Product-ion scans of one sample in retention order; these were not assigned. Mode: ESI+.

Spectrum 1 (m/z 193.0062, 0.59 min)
119.0476 100
100.0769 47
193.0078 29
152.0596 22
159.0261 16
176.1481 16
170.9701 14
116.9668 13
174.9894 13

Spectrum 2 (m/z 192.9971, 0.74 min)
119.0479 100
119.0273 38
162.9258 38
181.0812 38
120.0633 32
109.0650 25
171.9933 25
156.0052 24
120.0477 23
133.1019 23

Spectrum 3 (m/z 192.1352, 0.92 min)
192.1379 100
119.0491 20
130.9976 9
135.0453 5
133.0995 4
143.9503 4
190.1060 4
100.0808 4
149.0927 4
136.9511 4

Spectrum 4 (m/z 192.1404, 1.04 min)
192.1372 100
119.0489 24
91.0518 5
134.9621 5
177.0529 4
135.0429 4
175.0724 3
167.9792 3

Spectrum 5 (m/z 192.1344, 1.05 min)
192.1352 100
119.0487 49
120.0517 16
126.9642 15
128.9867 7
151.0744 7
135.0427 6
105.9648 5

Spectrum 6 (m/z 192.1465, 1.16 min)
119.0495 100
145.9620 27
120.0482 23
170.9787 20
135.0465 19
160.0632 19
154.9676 18
163.1071 18

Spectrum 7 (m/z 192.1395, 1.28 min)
192.1389 100
119.0515 20
160.0357 7
161.0570 6
121.0348 5
147.0024 5
182.0704 5
100.0764 4
120.0485 4
122.9578 4

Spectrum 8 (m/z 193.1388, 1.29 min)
119.0498 100
193.1407 15
135.0453 10
147.9565 10
151.9642 9
160.0582 8
100.0752 7
111.0429 6

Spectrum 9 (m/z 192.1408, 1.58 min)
192.1370 100
119.0470 16
120.0472 4
121.0926 4
112.0238 4
167.9774 4
149.0122 4
156.0372 3
100.0772 3
162.9608 3

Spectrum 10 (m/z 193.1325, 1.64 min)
119.0489 100
174.9890 20
173.0616 17
146.0843 12
148.9908 12
168.9696 11
170.9710 11
153.9347 8

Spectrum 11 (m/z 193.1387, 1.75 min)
119.0479 100
193.1376 30
100.0816 22
138.0656 21
109.0960 19
147.0334 19
89.0545 17
161.0655 16
180.9634 15
146.9928 13

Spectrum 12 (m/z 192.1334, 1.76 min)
192.1361 100
119.0486 21
89.0606 10
105.0489 5
120.0542 5
93.0495 5
150.9909 4
151.9579 4
165.0611 4
182.9853 4

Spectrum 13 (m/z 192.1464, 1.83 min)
120.0545 100
119.0530 98
162.0479 81
140.9851 69
119.0410 67
100.0712 60
167.9646 48

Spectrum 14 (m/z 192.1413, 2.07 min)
192.1386 100
119.0475 18
130.0298 7
145.0048 7
164.9838 5
84.9600 5
123.9656 5
141.0437 5
167.9811 4
105.0020 4

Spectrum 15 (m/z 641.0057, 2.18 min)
641.0106 100
321.1593 54
611.6203 54
335.1198 48
401.1123 46
313.0098 45
414.9531 45
486.0213 43
354.4120 42
151.9400 40

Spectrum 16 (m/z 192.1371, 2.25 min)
192.1347 100
119.0472 35
120.0544 22
142.0592 12
137.0400 11
100.9899 5

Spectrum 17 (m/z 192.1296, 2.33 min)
119.0500 100
146.9957 60
128.9601 35
91.0572 31
167.9793 28
100.0772 24
168.9790 24
149.9710 22
135.0454 18

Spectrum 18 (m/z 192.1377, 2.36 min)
192.1375 100
119.0479 25
123.0370 6
169.0582 6
160.0460 5
130.9945 5
163.0855 4
145.9469 4
98.9770 4
172.9600 4

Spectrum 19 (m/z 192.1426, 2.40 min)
119.0496 100
163.0401 25
100.0772 19
110.9767 15
125.9634 14
100.9921 13
120.0524 13
136.9300 12
164.9893 12

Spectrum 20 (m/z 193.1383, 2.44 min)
119.0490 100
135.0435 34
120.0498 23
89.0552 18
100.0766 17
144.9495 17
98.0577 11
133.9510 11
168.9969 10

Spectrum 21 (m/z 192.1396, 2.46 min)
192.1358 100
119.0504 20
150.0584 7
121.1005 6
135.0450 6
162.9910 5
126.9467 4
167.9758 4
100.0768 4

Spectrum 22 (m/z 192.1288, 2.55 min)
119.0471 100
146.0205 23
100.0750 21
180.9807 19
163.1069 14
170.9717 14
133.0157 14
119.0132 12

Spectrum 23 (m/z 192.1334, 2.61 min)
119.0467 100
91.0582 28
135.0443 27
149.0142 27
130.9965 23
146.9742 21
167.9772 21
174.1020 19
100.0748 18
167.9030 15

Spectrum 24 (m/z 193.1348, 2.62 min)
119.0493 100
135.0452 16
172.9752 13
148.0445 10
149.0895 9
120.0495 9
146.1644 8

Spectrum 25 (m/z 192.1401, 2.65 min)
192.1375 100
119.0483 54
167.9827 14
181.1190 7
98.9355 6

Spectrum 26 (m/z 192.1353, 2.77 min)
192.1386 100
119.0497 17
151.1172 6
169.0462 5
142.0750 4
183.0171 3
150.0114 3

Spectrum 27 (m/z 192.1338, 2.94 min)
119.0478 100
120.0527 65
165.0662 33
100.0687 28
135.0446 24
169.0083 22
108.0527 21
149.9552 19
131.0044 16
154.9676 16

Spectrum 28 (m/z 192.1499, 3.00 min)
119.0503 100
127.9754 61
137.0553 45
143.9755 45
100.9908 42
110.9722 37
152.9406 36
167.9742 36
178.9902 36
149.9606 34

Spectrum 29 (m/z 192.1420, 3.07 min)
119.0496 100
159.0143 24
162.0412 21
181.9603 21
149.9524 20
169.9585 19
133.9583 16
120.0527 15
173.1298 14
130.9991 12

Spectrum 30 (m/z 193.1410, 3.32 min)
119.0485 100
193.1388 81
174.9833 19
84.9607 19
91.0531 19
146.9978 19
120.0492 18
135.0521 15
119.0280 13

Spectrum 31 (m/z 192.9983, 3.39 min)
119.0489 100
120.0511 21
135.0435 16
112.0340 15
133.0864 14
174.0516 12
168.9459 10
128.0586 8
88.0158 6

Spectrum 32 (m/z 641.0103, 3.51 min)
261.9333 100
641.0046 86
411.3810 81
529.5007 81
584.0137 79
602.0376 74
457.9761 72
563.9425 65
368.9829 63
462.0902 63

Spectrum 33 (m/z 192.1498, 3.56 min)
119.0493 100
87.0424 24
165.0562 16

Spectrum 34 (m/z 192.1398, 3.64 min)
192.1388 100
119.0480 52
135.0430 5
186.9925 4
121.0613 4
121.0949 3

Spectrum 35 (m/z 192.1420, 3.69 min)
119.0487 100
100.0743 58
177.0430 31
133.0883 21
164.1170 21
189.0160 21
97.9863 20
163.0311 19
119.0844 16
126.9408 15

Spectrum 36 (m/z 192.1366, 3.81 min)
192.1391 100
119.0493 24
100.0814 11
149.0119 7
135.0431 5

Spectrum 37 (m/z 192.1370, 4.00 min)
192.1377 100
119.0483 15
168.0741 6
100.0762 5
89.9340 4
140.9881 4
176.1533 4
120.0537 3

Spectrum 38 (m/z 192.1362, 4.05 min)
192.1376 100
119.0490 80
157.0942 11
145.0116 11
105.9622 8
135.0430 7
189.0021 7
133.0023 7
153.9554 6
167.9843 5

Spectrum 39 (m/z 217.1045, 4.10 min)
217.1044 100
128.9884 11
177.0148 11
196.0672 10
192.9994 8
170.9919 8
195.0590 8
85.0619 7
175.0023 7
195.9560 7

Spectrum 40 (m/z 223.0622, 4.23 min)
223.0643 100
207.0280 44
190.9994 17
209.0123 15
198.1386 13
123.0122 12
170.0147 12
198.0147 11
149.1311 10
178.1221 10

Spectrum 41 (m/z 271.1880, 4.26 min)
271.1855 100
217.0987 7
223.9232 7
203.0998 6
109.1040 6
233.0849 6
83.0830 5
99.0800 5
249.0392 5
211.0463 5

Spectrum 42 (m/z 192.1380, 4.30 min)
192.1360 100
119.0502 45
110.9815 5
164.9834 5
135.0777 4
100.0726 4
130.0632 4
170.9954 4

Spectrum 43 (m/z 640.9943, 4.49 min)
640.9933 100
602.0385 55
622.0137 52
490.0352 51
524.5257 45
325.9870 43
457.9664 43
356.9996 42
423.0479 41
492.5218 39

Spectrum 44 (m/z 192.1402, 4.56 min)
192.1370 100
119.0490 48
164.1163 8
130.9798 6
132.9271 6
135.0408 6

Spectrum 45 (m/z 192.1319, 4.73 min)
119.0475 100
110.0095 14
131.9772 14
99.0065 14
99.9778 11
108.9066 9
178.0057 9

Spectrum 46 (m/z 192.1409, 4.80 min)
192.1379 100
119.0478 58
164.0047 13
140.0750 9
100.0792 9
110.9762 8
164.1074 8
118.0614 6
149.9678 6
157.9767 6

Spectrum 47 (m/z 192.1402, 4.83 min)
192.1383 100
119.0476 44
118.0570 8
146.1063 6
133.0255 6
168.0752 4
148.9896 4

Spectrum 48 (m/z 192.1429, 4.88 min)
119.0471 100
120.0494 58
100.0745 24
167.9820 24
172.1373 24
135.0455 21
182.0151 21
110.9760 20
92.0563 19
117.0707 19

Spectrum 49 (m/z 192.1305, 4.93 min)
119.0484 100
149.0089 18
178.0095 18
91.0535 16
131.0188 16
100.0748 15
120.0543 15
151.0054 14
165.0705 12
135.0380 11

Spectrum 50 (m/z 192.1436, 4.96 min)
119.0498 100
120.9875 33
105.0686 28
150.1050 28
135.0411 26
165.0074 25
165.0648 25
173.1311 23
164.0000 20
91.0495 19

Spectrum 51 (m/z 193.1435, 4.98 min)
119.0489 100
135.0497 28
126.9978 18
145.9518 18
178.9623 17
193.1436 17
149.0013 13
170.9156 12
121.0751 9

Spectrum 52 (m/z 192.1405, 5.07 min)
192.1367 100
119.0479 18
83.0216 2
176.0810 2
159.9748 2
168.9792 2
135.0445 2

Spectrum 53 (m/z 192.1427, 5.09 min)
119.0472 100
135.0430 70
154.9980 27
163.0286 27
150.0443 26
99.0814 24
110.9743 18

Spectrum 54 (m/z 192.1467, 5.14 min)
119.0493 100
120.0517 19
91.0516 18
141.0390 14
132.0607 14
128.9940 13
135.0481 12
173.0638 8
165.0673 8

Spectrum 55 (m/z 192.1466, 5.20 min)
119.0467 100
135.0849 11
175.1452 11
120.0519 9
135.0414 8

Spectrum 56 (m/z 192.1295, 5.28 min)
119.0480 100
81.0715 19
120.0510 11
164.0328 11
169.9558 11
119.0708 10
165.0637 10
120.0915 9

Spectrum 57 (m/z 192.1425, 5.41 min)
192.1385 100
119.0496 19
131.0035 4
151.0706 4
100.0625 3
105.9622 3
146.0233 3
176.9954 2
165.0684 2
173.1459 2

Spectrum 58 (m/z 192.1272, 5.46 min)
119.0479 100
123.1064 11
133.0987 11
100.0766 9
100.9914 9

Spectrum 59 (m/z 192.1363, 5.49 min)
192.1370 100
119.0479 28
167.0719 5
160.0601 5
135.0451 4
143.0853 4

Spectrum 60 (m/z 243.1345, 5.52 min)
243.1348 100
220.9937 10
113.0196 10
171.0754 9
144.9989 8
130.9644 7
188.0128 6
207.1053 6
225.1555 6

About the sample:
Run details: blank injection
